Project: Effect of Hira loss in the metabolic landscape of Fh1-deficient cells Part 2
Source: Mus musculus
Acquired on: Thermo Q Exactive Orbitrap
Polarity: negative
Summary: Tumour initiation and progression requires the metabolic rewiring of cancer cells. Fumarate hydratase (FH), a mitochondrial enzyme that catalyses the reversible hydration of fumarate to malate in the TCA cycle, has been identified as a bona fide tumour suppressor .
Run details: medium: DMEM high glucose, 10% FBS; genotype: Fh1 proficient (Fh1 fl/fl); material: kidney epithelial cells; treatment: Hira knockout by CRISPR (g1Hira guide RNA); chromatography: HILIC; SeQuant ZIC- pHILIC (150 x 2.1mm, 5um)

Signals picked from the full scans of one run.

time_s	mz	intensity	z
96	310.130	5.2e5	1
96	394.170	3.6e5	1
96	366.166	3.5e5	-
96	105.038	1.8e5	-
96	311.114	1.6e5	-
96	240.124	1.1e5	-
97	176.039	6.0e5	-
97	184.061	4.8e5	1
97	244.119	4.0e5	-
97	205.064	3.7e5	-
97	187.007	3.1e5	-
97	183.152	1.7e5	-
97	242.104	1.5e5	-
97	372.126	1.2e5	-
97	240.087	1.1e5	-
97	281.059	9.5e4	-
97	245.057	8.4e4	-
97	353.189	6.9e4	-
97	123.009	6.8e4	-
99	96.970	8.0e5	-
99	85.030	5.9e5	-
99	187.109	1.1e5	-
99	229.072	8.9e4	-
99	186.077	7.0e4	-
100	165.019	4.0e5	-
100	189.077	1.6e5	-
100	173.046	1.5e5	-
100	146.082	1.2e5	-
100	103.015	1.1e5	-
100	100.023	8.2e4	-
100	95.025	7.9e4	-
100	203.056	7.4e4	-
101	281.099	6.9e5	-
101	187.061	1.7e5	-
101	456.236	1.2e5	-
101	254.080	9.9e4	-
101	300.028	7.4e4	-
101	219.088	7.1e4	-
101	144.975	7.0e4	-
102	102.056	4.6e5	-
